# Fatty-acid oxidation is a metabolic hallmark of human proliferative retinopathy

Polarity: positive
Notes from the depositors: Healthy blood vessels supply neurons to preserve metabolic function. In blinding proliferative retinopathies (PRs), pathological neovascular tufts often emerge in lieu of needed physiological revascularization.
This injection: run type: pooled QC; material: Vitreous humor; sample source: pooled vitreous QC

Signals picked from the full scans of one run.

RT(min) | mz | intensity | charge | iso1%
6.73 | 80.948 | 1.3e5 | - | -
6.73 | 192.066 | 9.2e4 | - | -
6.74 | 329.317 | 3.6e5 | 1 | 22
6.74 | 732.556 | 1.9e5 | 1 | 42
6.74 | 209.093 | 1.9e5 | - | -
6.75 | 144.139 | 5.3e5 | 1 | 9
6.76 | 102.128 | 3.2e5 | - | -
6.76 | 130.050 | 1.7e5 | - | -
6.77 | 319.167 | 1.2e5 | 1 | 21
6.77 | 120.066 | 1.1e5 | - | -
6.78 | 734.572 | 4.1e5 | 1 | 41
6.78 | 174.014 | 3.1e5 | - | -
6.79 | 120.081 | 1.5e6 | - | -
6.79 | 135.003 | 5.6e5 | - | -
6.79 | 520.334 | 3.7e5 | 1 | 22
6.80 | 128.131 | 7.3e5 | - | -
6.80 | 217.107 | 6.3e5 | 1 | 10
6.80 | 114.092 | 6.3e5 | - | -
6.80 | 203.053 | 1.8e5 | - | -
6.81 | 128.107 | 1.1e5 | - | -
6.82 | 127.125 | 6.1e5 | - | -
6.82 | 393.310 | 5.0e5 | 1 | 21
6.82 | 371.328 | 2.3e5 | 1 | 24
6.82 | 346.026 | 1.2e5 | - | -
6.82 | 756.553 | 8.4e4 | 1 | 45
6.83 | 268.091 | 2.1e5 | - | -
6.83 | 274.086 | 9.4e4 | - | -
6.84 | 88.076 | 6.2e5 | 1 | 5
6.84 | 149.060 | 4.6e5 | 1 | 7
6.84 | 131.049 | 3.0e5 | 1 | 10
6.84 | 287.994 | 2.4e5 | - | -
6.84 | 365.106 | 2.1e5 | 1 | 16
6.84 | 166.090 | 1.3e5 | - | -
6.84 | 103.054 | 1.2e5 | - | -
6.84 | 190.087 | 1.1e5 | - | -
6.84 | 261.033 | 1.0e5 | - | -
6.84 | 407.067 | 9.0e4 | - | -
6.85 | 217.095 | 1.9e5 | - | -
6.85 | 405.162 | 1.8e5 | 1 | 18
6.85 | 266.012 | 1.3e5 | - | -
6.85 | 415.118 | 1.3e5 | - | -
6.85 | 126.119 | 1.2e5 | - | -
6.85 | 137.087 | 1.1e5 | - | -
6.85 | 188.069 | 1.1e5 | - | -
6.85 | 109.092 | 1.1e5 | - | -
6.85 | 397.112 | 1.0e5 | - | -
6.85 | 355.981 | 9.3e4 | - | -
6.85 | 473.150 | 8.2e4 | - | -
6.85 | 173.131 | 1.7e6 | 1 | 6
6.85 | 127.125 | 1.6e6 | - | -
6.85 | 296.044 | 1.8e5 | - | -
6.85 | 172.134 | 1.5e5 | - | -
6.85 | 156.104 | 9.0e4 | - | -
6.85 | 274.062 | 8.8e4 | - | -
6.86 | 157.110 | 2.1e5 | - | -
6.86 | 196.119 | 1.2e5 | - | -
6.87 | 182.082 | 1.3e6 | - | -
6.87 | 354.076 | 9.4e4 | - | -
6.88 | 114.066 | 1.1e6 | - | -
6.88 | 406.133 | 6.1e5 | 1 | 17
6.88 | 217.107 | 5.9e5 | - | -
6.90 | 160.134 | 2.2e5 | 1 | 8
6.91 | 301.286 | 1.1e6 | 1 | 14
6.91 | 147.044 | 1.7e5 | - | -
6.91 | 204.064 | 1.1e5 | - | -
6.91 | 282.007 | 9.9e4 | - | -
6.91 | 136.076 | 1.5e6 | 1 | 7
6.91 | 123.044 | 3.4e5 | - | -
6.91 | 122.097 | 3.0e5 | 1 | 8
6.91 | 129.139 | 2.6e5 | 1 | 6
6.91 | 303.989 | 2.5e5 | 1 | 13
6.91 | 119.049 | 1.3e5 | - | -
6.91 | 429.102 | 1.2e5 | 1 | 19
6.92 | 149.024 | 6.8e5 | - | -
6.92 | 114.092 | 5.8e5 | - | -
6.92 | 362.021 | 1.7e5 | 1 | 11
6.92 | 371.976 | 1.2e5 | 3 | 41
6.92 | 439.964 | 8.5e4 | - | -
6.95 | 250.178 | 1.9e5 | - | -
6.97 | 174.149 | 7.0e5 | 1 | 8
6.98 | 365.278 | 7.4e5 | 1 | 18
6.98 | 343.296 | 3.5e5 | 1 | 19
6.98 | 234.928 | 1.4e5 | - | -
6.99 | 74.060 | 7.6e5 | - | -
6.99 | 144.066 | 8.8e4 | - | -
7.00 | 253.129 | 4.9e5 | 1 | 10
7.00 | 203.224 | 4.4e5 | - | -
7.00 | 147.993 | 1.2e5 | - | -
7.00 | 124.112 | 1.1e5 | - | -
7.00 | 298.187 | 8.6e4 | - | -
7.01 | 158.154 | 1.3e6 | 1 | 9
7.01 | 275.111 | 2.4e5 | 1 | 12
7.01 | 270.155 | 1.0e5 | - | -
7.02 | 564.360 | 1.8e5 | 1 | 30
7.02 | 188.165 | 1.5e5 | - | -
7.02 | 270.978 | 1.3e5 | - | -
7.05 | 211.119 | 8.3e4 | - | -
7.05 | 90.092 | 7.4e5 | 1 | 4
7.05 | 73.065 | 1.3e5 | - | -
7.07 | 116.082 | 2.8e5 | - | -
7.09 | 254.009 | 4.8e5 | 1 | 7
7.09 | 312.041 | 4.2e5 | 1 | 8
7.09 | 321.997 | 2.6e5 | 1 | 8
7.09 | 397.131 | 1.8e5 | - | -
7.09 | 389.984 | 1.6e5 | 1 | 13
7.09 | 295.036 | 1.2e5 | - | -
7.09 | 126.066 | 1.1e5 | - | -
7.09 | 192.040 | 1.0e5 | - | -
7.09 | 244.054 | 8.8e4 | - | -
7.10 | 133.105 | 1.1e6 | 1 | 3
7.10 | 329.143 | 3.1e5 | 1 | 12
7.10 | 339.099 | 1.8e5 | - | -
7.10 | 232.027 | 1.8e5 | - | -
7.10 | 492.176 | 1.1e5 | 1 | 22
7.11 | 407.086 | 1.4e5 | - | -
7.11 | 475.074 | 1.0e5 | - | -
7.11 | 104.082 | 8.5e4 | - | -
7.12 | 128.144 | 3.9e5 | 1 | 10
7.12 | 273.254 | 1.6e5 | 1 | 14
7.13 | 150.128 | 1.2e6 | 1 | 9
7.13 | 785.655 | 8.8e4 | 1 | 51
7.16 | 141.959 | 1.6e6 | - | -
7.16 | 141.001 | 6.4e5 | - | -
7.16 | 217.108 | 5.4e5 | - | -
7.16 | 445.121 | 9.0e4 | - | -
7.17 | 133.032 | 1.2e6 | 1 | 5
7.17 | 194.023 | 8.4e5 | 1 | 5
7.17 | 149.024 | 7.1e5 | - | -
7.17 | 214.142 | 5.6e5 | 1 | 8
7.17 | 104.053 | 4.9e5 | - | -
7.17 | 167.093 | 3.1e5 | 1 | 6
7.17 | 174.149 | 2.0e5 | - | -
7.17 | 271.966 | 1.3e5 | - | -
7.17 | 86.060 | 1.2e5 | - | -
7.17 | 462.148 | 9.3e4 | 1 | 28
7.18 | 329.998 | 1.7e5 | - | -
7.18 | 152.054 | 1.5e5 | - | -
7.18 | 203.053 | 1.3e5 | - | -
7.19 | 194.116 | 3.5e5 | 1 | 8
7.19 | 154.123 | 2.4e5 | 1 | 10
7.20 | 128.082 | 3.3e5 | - | -
7.22 | 152.071 | 1.4e5 | - | -
7.22 | 329.143 | 9.7e4 | - | -
7.23 | 254.009 | 2.2e5 | - | -
7.23 | 321.997 | 1.9e5 | - | -
7.24 | 608.387 | 8.7e4 | - | -
7.24 | 144.102 | 8.5e4 | - | -
7.24 | 75.094 | 8.1e4 | - | -
7.25 | 316.249 | 4.4e5 | 1 | 16
7.25 | 731.609 | 1.3e5 | 1 | 59
7.26 | 175.072 | 1.8e5 | - | -
7.27 | 141.959 | 1.5e6 | - | -
7.27 | 134.118 | 7.1e5 | 1 | 6
7.27 | 236.907 | 1.2e5 | - | -
7.27 | 170.027 | 1.2e5 | - | -
7.27 | 729.592 | 1.1e5 | 1 | 49
7.27 | 115.087 | 1.1e5 | - | -
7.27 | 376.860 | 8.3e4 | - | -
7.28 | 165.114 | 1.5e6 | 1 | 8
7.28 | 90.977 | 1.1e6 | - | -
7.28 | 312.041 | 7.7e5 | 1 | 7
7.28 | 270.978 | 4.1e5 | - | -
7.28 | 751.574 | 1.5e5 | 1 | 37
7.28 | 302.197 | 1.1e5 | - | -
7.28 | 156.100 | 1.1e5 | - | -
7.28 | 242.926 | 9.2e4 | - | -
7.28 | 516.004 | 9.0e4 | - | -
7.29 | 104.107 | 2.5e5 | - | -
7.29 | 314.233 | 1.7e5 | 1 | 19
7.29 | 753.590 | 1.6e5 | 1 | 50
7.30 | 141.001 | 5.8e5 | - | -
7.30 | 703.577 | 2.4e5 | 1 | 45
7.30 | 319.137 | 1.9e5 | - | -
7.30 | 126.066 | 1.6e5 | - | -
7.30 | 314.182 | 1.1e5 | - | -
7.30 | 297.155 | 1.1e5 | - | -
7.30 | 258.109 | 9.7e4 | - | -
7.31 | 192.160 | 1.0e6 | 1 | 12
7.31 | 725.558 | 5.5e5 | 1 | 40
7.31 | 793.546 | 3.9e5 | 1 | 37
7.31 | 341.119 | 1.6e5 | - | -
7.32 | 158.960 | 2.7e5 | - | -
7.32 | 261.132 | 1.1e5 | - | -
7.32 | 214.142 | 9.5e5 | - | -
7.32 | 78.094 | 1.2e5 | - | -
7.33 | 70.540 | 3.4e5 | - | -
7.33 | 668.872 | 1.6e5 | - | -
7.33 | 372.883 | 9.9e4 | - | -
7.33 | 158.738 | 8.6e4 | - | -
7.34 | 362.914 | 2.9e5 | - | -
7.34 | 85.649 | 2.4e5 | - | -
7.34 | 301.142 | 1.5e5 | - | -
7.34 | 225.301 | 1.4e5 | - | -
7.34 | 229.959 | 1.4e5 | - | -
7.34 | 362.911 | 1.3e5 | - | -
7.35 | 132.003 | 8.3e5 | - | -
7.35 | 239.090 | 2.8e5 | - | -
7.35 | 93.203 | 2.0e5 | - | -
7.36 | 157.084 | 5.5e5 | - | -
7.36 | 771.354 | 2.9e5 | - | -
